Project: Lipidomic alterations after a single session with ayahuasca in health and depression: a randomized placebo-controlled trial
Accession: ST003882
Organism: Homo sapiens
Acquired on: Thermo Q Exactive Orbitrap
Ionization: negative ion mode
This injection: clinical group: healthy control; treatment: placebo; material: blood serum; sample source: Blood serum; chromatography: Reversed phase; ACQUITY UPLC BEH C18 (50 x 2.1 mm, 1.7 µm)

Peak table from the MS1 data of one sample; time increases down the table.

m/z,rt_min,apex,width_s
350.8726,0.38,1.1e5,21
127.8973,0.38,9.9e4,38
294.8959,0.38,9.4e4,22
472.8823,0.38,9.1e4,9
394.9035,0.38,8.3e4,17
431.9911,0.38,7.7e4,11
511.8095,0.38,7.3e4,14
630.7438,0.39,1.4e5,17
296.9200,0.39,1.2e5,17
298.9661,0.39,1.0e5,20
568.8282,0.39,9.4e4,20
276.9683,0.39,9.1e4,29
491.8508,0.41,8.4e4,9
117.0557,0.41,7.7e4,25
550.7689,0.42,2.8e5,24
688.7129,0.42,1.7e5,20
471.8822,0.42,1.4e5,15
472.8422,0.42,8.0e4,13
628.7466,0.43,3.2e5,23
503.8329,0.43,7.9e4,13
251.1483,0.43,7.3e4,15
547.8630,0.44,2.4e5,14
510.8099,0.44,2.1e5,27
494.8281,0.44,1.3e5,26
122.0329,0.44,9.4e4,26
427.8525,0.44,7.9e4,20
125.9002,0.46,1.8e5,27
378.9407,0.46,9.1e4,20
512.8384,0.47,1.7e5,29
470.8280,0.47,9.8e4,30
213.0769,0.47,7.5e4,14
376.9441,0.48,1.9e5,15
629.7458,0.48,1.6e5,25
766.6897,0.48,8.8e4,22
451.8750,0.49,2.5e5,14
385.9705,0.49,2.1e5,15
610.7898,0.49,1.2e5,25
230.9347,0.49,1.1e5,15
689.7125,0.49,8.2e4,17
229.1444,0.49,7.7e4,15
216.0087,0.49,7.3e4,12
315.9352,0.50,1.2e5,17
484.9135,0.50,1.1e5,18
625.8403,0.50,9.3e4,11
225.1133,0.50,7.1e4,20
529.8525,0.52,1.1e5,12
436.8584,0.52,1.1e5,29
382.0298,0.52,9.3e4,16
273.0982,0.52,7.1e4,7
357.9746,0.53,9.2e4,16
139.0231,0.53,7.2e4,16
236.9924,0.54,2.8e5,4
433.9551,0.54,2.1e5,13
188.8975,0.54,2.1e5,16
219.0073,0.54,1.1e5,25
387.2024,0.54,1.0e5,18
352.9292,0.54,7.4e4,6
375.8939,0.55,2.2e5,23
172.9501,0.55,1.1e5,17
357.1919,0.55,8.3e4,36
546.2591,0.56,1.5e5,17
190.8946,0.56,1.5e5,18
458.0101,0.58,1.5e5,15
489.2478,0.58,1.1e5,17
392.8509,0.58,7.4e4,20
307.9932,0.59,3.0e5,18
470.2785,0.59,8.8e4,9
141.0615,0.59,8.6e4,8
435.8609,0.60,1.6e5,30
332.8840,0.63,1.2e5,11
356.9767,0.63,1.2e5,20
452.0723,0.63,1.0e5,18
467.2866,0.63,7.3e4,18
130.9922,0.64,2.2e5,11
654.8082,0.64,8.4e4,23
314.9824,0.64,7.6e4,9
314.8734,0.64,7.3e4,18
143.9914,0.65,1.1e5,7
405.2860,0.65,1.1e5,10
278.0006,0.66,3.8e5,20
209.9690,0.66,3.4e5,12
316.9254,0.66,1.2e5,25
172.9656,0.66,9.8e4,8
302.0105,0.66,8.7e4,4
617.7373,0.68,3.1e5,4
238.0775,0.68,2.1e5,5
523.7256,0.68,1.2e5,4
534.8205,0.68,1.0e5,14
239.0855,0.68,7.6e4,5
496.8903,0.68,7.2e4,3
470.6686,0.69,1.8e5,6
115.9207,0.69,1.0e5,39
125.0431,0.69,9.7e4,18
256.9579,0.69,8.7e4,13
396.8764,0.69,8.4e4,7
396.9307,0.70,3.0e5,9
414.8869,0.70,2.5e5,10
336.9642,0.70,2.3e5,7
276.9431,0.70,1.6e5,4
467.3051,0.70,1.6e5,31
148.9701,0.70,1.6e5,5
254.6230,0.70,1.6e5,4
255.9605,0.70,1.4e5,15
194.9400,0.70,1.2e5,4
381.0093,0.70,1.1e5,8
537.3467,0.70,1.1e5,7
283.0286,0.70,1.0e5,8
390.3122,0.70,8.4e4,14
556.8564,0.70,8.3e4,7
141.0110,0.71,4.0e5,13
336.9097,0.71,1.9e5,6
224.0233,0.71,1.1e5,4
418.9131,0.71,1.0e5,9
290.9059,0.72,4.7e5,3
227.9973,0.74,2.5e5,4
269.0240,0.74,1.7e5,4
384.7183,0.74,1.5e5,4
141.0030,0.74,1.5e5,4
357.0078,0.74,1.2e5,5
490.9576,0.74,9.6e4,4
327.2541,0.74,8.4e4,20
445.2431,0.74,7.7e4,14
169.8339,0.75,4.7e5,5
167.8367,0.75,4.4e5,5
230.9967,0.75,4.3e5,4
136.8632,0.75,4.3e5,4
136.8917,0.75,4.3e5,4
181.0004,0.75,4.0e5,5
215.0924,0.75,3.7e5,7
203.0021,0.75,3.6e5,4
231.0873,0.75,3.4e5,5
173.0090,0.75,3.3e5,4
191.0198,0.75,2.9e5,4
147.0299,0.75,2.9e5,6
273.0981,0.75,2.7e5,4
146.8667,0.75,2.6e5,3
243.0872,0.75,2.5e5,4
171.8317,0.75,2.5e5,5
191.0561,0.75,2.5e5,4
203.0562,0.75,2.3e5,4
257.1031,0.75,2.2e5,4
160.8420,0.75,2.2e5,3
168.9141,0.75,2.2e5,3
175.0612,0.75,2.2e5,6
410.7321,0.75,2.0e5,4
205.0719,0.75,1.9e5,4
115.0037,0.75,1.9e5,5
229.0716,0.75,1.9e5,5
197.0819,0.75,1.8e5,5
140.9864,0.75,1.7e5,6
272.7951,0.75,1.7e5,4
175.0247,0.75,1.7e5,3
287.1139,0.75,1.7e5,4
203.0926,0.75,1.6e5,5
188.0564,0.75,1.6e5,3
257.1396,0.75,1.6e5,5
194.9557,0.75,1.5e5,5
177.0405,0.75,1.5e5,4
229.1080,0.75,1.5e5,7
586.6047,0.75,1.4e5,3
387.1663,0.75,1.4e5,4
323.0208,0.75,1.3e5,4
215.0560,0.75,1.3e5,4
562.9968,0.75,1.2e5,5
261.0980,0.75,1.2e5,3
312.9082,0.75,1.1e5,5
257.1760,0.75,1.0e5,12
315.1811,0.75,1.0e5,5
287.1501,0.75,1.0e5,10
285.2072,0.75,1.0e5,15
261.1344,0.75,9.8e4,7
345.1555,0.75,9.3e4,15
365.1370,0.75,8.5e4,4
233.0667,0.75,7.9e4,4
165.0054,0.76,4.5e5,6
245.1030,0.76,4.4e5,5
132.9543,0.76,4.1e5,5
131.0350,0.76,4.0e5,4
202.9972,0.76,3.7e5,5
425.0533,0.76,3.5e5,6
173.0455,0.76,3.5e5,5
437.1452,0.76,3.4e5,3
129.0194,0.76,3.3e5,7
165.0193,0.76,3.3e5,6
294.8150,0.76,3.3e5,4
355.0347,0.76,3.0e5,4
230.0167,0.76,3.0e5,4
216.9093,0.76,2.9e5,4
154.8808,0.76,2.8e5,4
173.0819,0.76,2.7e5,4
212.8774,0.76,2.6e5,4
214.8744,0.76,2.6e5,3
133.9918,0.76,2.5e5,4
352.7734,0.76,2.5e5,4
174.0408,0.76,2.5e5,3
124.0152,0.76,2.3e5,2
144.8697,0.76,2.2e5,3
259.0823,0.76,2.1e5,4
360.2391,0.76,2.1e5,3
183.0160,0.76,2.0e5,5
199.0110,0.76,2.0e5,4
567.2080,0.76,1.8e5,3
468.6908,0.76,1.8e5,4
219.0873,0.76,1.7e5,7
273.1346,0.76,1.7e5,7
385.1505,0.76,1.7e5,3
217.1081,0.76,1.6e5,6
350.7765,0.76,1.6e5,3
213.1132,0.76,1.6e5,6
217.0716,0.76,1.5e5,4
143.0349,0.76,1.5e5,5
528.6458,0.76,1.5e5,4
204.9940,0.76,1.5e5,5
318.8318,0.76,1.5e5,4
189.0769,0.76,1.4e5,4
201.0403,0.76,1.4e5,4
252.9148,0.76,1.3e5,3
247.0823,0.76,1.3e5,6
271.1188,0.76,1.3e5,8
296.8119,0.76,1.2e5,3
329.1524,0.76,1.2e5,4
225.1133,0.76,1.1e5,9
182.0459,0.76,1.1e5,4
112.9993,0.76,1.1e5,4
194.9276,0.76,1.1e5,5
245.0664,0.76,1.1e5,4
170.9112,0.76,1.1e5,4
317.1242,0.76,1.0e5,3
303.1449,0.76,1.0e5,9
289.1295,0.76,9.8e4,11
301.1657,0.76,9.8e4,21
231.0510,0.76,8.9e4,4
199.0068,0.76,8.8e4,4
293.0199,0.76,8.5e4,3
176.9006,0.77,4.1e5,5
241.1193,0.77,4.0e5,3
292.8180,0.77,3.3e5,5
328.7564,0.77,2.7e5,4
215.1287,0.77,2.6e5,4
161.0455,0.77,2.6e5,6
201.0769,0.77,2.5e5,5
259.1188,0.77,2.2e5,7
351.1215,0.77,2.1e5,4
224.9796,0.77,2.1e5,5
243.1599,0.77,2.1e5,5
144.0453,0.77,1.9e5,6
220.9413,0.77,1.9e5,4
243.1237,0.77,1.7e5,6
135.8948,0.77,1.6e5,4
253.1445,0.77,1.5e5,6
199.0613,0.77,1.5e5,4
229.1444,0.77,1.4e5,7
227.1290,0.77,1.4e5,8
185.0438,0.77,1.4e5,12
255.1239,0.77,1.4e5,12
526.6493,0.77,1.4e5,4
159.0298,0.77,1.3e5,6
195.1026,0.77,1.3e5,4
324.7626,0.77,1.3e5,4
260.8735,0.77,1.3e5,5
241.0719,0.77,1.3e5,4
354.7705,0.77,1.1e5,4
233.1030,0.77,1.1e5,4
301.1294,0.77,9.8e4,13
319.1398,0.77,9.4e4,4
231.1236,0.77,9.0e4,4
299.1499,0.77,8.3e4,12
178.0510,0.78,4.8e5,4
181.0506,0.78,2.5e5,5
227.0926,0.78,2.5e5,6
326.7595,0.78,2.4e5,4
397.2054,0.78,2.1e5,3
386.7151,0.78,1.7e5,4
445.2082,0.78,1.6e5,4
171.0663,0.78,1.6e5,7
198.9755,0.78,1.5e5,8
251.9808,0.78,1.5e5,9
178.8976,0.78,1.3e5,4
444.6739,0.78,1.3e5,4
442.6766,0.78,1.2e5,4
141.0090,0.78,1.1e5,18
139.0262,0.78,1.1e5,5
503.0305,0.78,1.1e5,5
213.0769,0.78,1.0e5,7
283.1914,0.78,9.9e4,8
267.1239,0.80,4.8e5,4
315.1450,0.80,3.5e5,5
178.9632,0.80,3.1e5,8
290.9059,0.80,2.9e5,4
335.0496,0.80,2.4e5,4
230.9165,0.80,1.5e5,8
283.9710,0.80,1.0e5,4
274.9619,0.80,8.1e4,5
330.9558,0.81,4.5e5,4
380.0325,0.81,3.9e5,13
373.8977,0.81,3.7e5,3
185.0819,0.81,3.6e5,8
469.8853,0.81,3.5e5,2
508.8127,0.81,3.3e5,3
430.8349,0.81,3.0e5,3
281.9735,0.81,2.3e5,7
430.9910,0.81,2.3e5,4
295.9204,0.81,1.9e5,2
393.9046,0.81,1.9e5,10
519.2400,0.81,1.6e5,8
137.0357,0.81,1.6e5,3
362.9820,0.81,1.4e5,4
350.8501,0.81,1.3e5,3
372.8863,0.81,1.1e5,5
290.8835,0.81,1.0e5,4
183.0047,0.81,7.8e4,10
251.9987,0.82,2.7e5,4
140.9129,0.82,1.5e5,7
285.1346,0.82,7.8e4,9
255.1028,0.83,4.0e5,4
282.9483,0.83,2.0e5,9
149.0607,0.83,1.5e5,7
214.8327,0.83,7.2e4,9
117.0558,0.85,2.6e5,7
131.0713,0.85,2.2e5,6
140.9716,0.85,2.0e5,12
228.1604,0.85,1.5e5,4
159.1026,0.85,1.3e5,7
304.9642,0.85,1.3e5,55
103.0401,0.86,2.5e5,10
309.1708,0.86,1.6e5,5
449.1501,0.86,1.5e5,4
144.0277,0.86,1.4e5,4
163.0764,0.86,1.2e5,7
145.0870,0.86,9.0e4,29
263.0127,0.86,8.3e4,6
155.1077,0.86,7.7e4,26
249.1495,0.86,7.1e4,12
269.1314,0.87,3.8e5,4
375.1785,0.87,2.9e5,4
250.0308,0.87,1.6e5,5
165.0920,0.87,1.5e5,4
197.9632,0.87,1.4e5,4
141.0259,0.87,1.2e5,48
178.0954,0.87,1.2e5,20
274.1046,0.87,1.0e5,5
447.1343,0.87,9.4e4,3
474.9081,0.87,8.0e4,32
415.2338,0.87,7.5e4,40
275.9712,0.87,7.4e4,21
456.8432,0.87,7.2e4,10
236.1053,0.88,2.0e5,4
221.1547,0.88,1.8e5,4
277.1557,0.88,1.2e5,7
187.1339,0.88,1.0e5,15
373.0103,0.88,9.6e4,7
378.1534,0.88,8.9e4,4
345.0154,0.88,8.8e4,17
230.0281,0.88,7.6e4,4
136.9361,0.88,7.3e4,6
209.9691,0.90,3.4e5,7
174.0019,0.90,3.4e5,5
418.9128,0.90,2.8e5,23
141.0610,0.90,2.3e5,12
146.9828,0.90,1.8e5,4
181.0094,0.90,1.3e5,9
556.8567,0.90,1.3e5,25
234.9759,0.90,1.2e5,10
183.0329,0.90,1.2e5,8
201.0382,0.90,1.0e5,3
190.8946,0.90,9.9e4,8
148.9800,0.90,9.8e4,3
329.2330,0.90,7.6e4,4
151.0261,0.91,4.3e5,4
274.9718,0.91,4.1e5,64
474.8538,0.91,2.1e5,35
306.0266,0.91,1.7e5,15
467.3115,0.91,1.5e5,12
243.1712,0.91,1.4e5,6
311.2228,0.91,8.7e4,12
239.1289,0.92,2.6e5,7
262.9896,0.92,2.2e5,9
356.9757,0.92,1.3e5,15
257.0520,0.92,9.5e4,15
195.1391,0.92,8.8e4,15
132.0302,0.92,8.2e4,9
534.8203,0.93,1.2e5,19
172.9501,0.93,8.7e4,19
378.0586,0.93,8.6e4,16
221.0122,0.93,8.4e4,4
340.9667,0.93,8.4e4,9
337.9647,0.93,8.1e4,9
243.0621,0.94,3.0e5,4
149.0454,0.94,2.7e5,5
306.0578,0.94,1.7e5,4
263.0179,0.94,1.7e5,5
125.9001,0.94,1.5e5,8
261.0593,0.94,1.2e5,3
436.8581,0.94,9.3e4,6
209.0671,0.94,8.9e4,37
265.0150,0.94,8.4e4,4
281.0362,0.94,7.8e4,4
131.0350,0.95,4.0e5,4
321.0803,0.95,2.5e5,5
358.9454,0.95,2.5e5,27
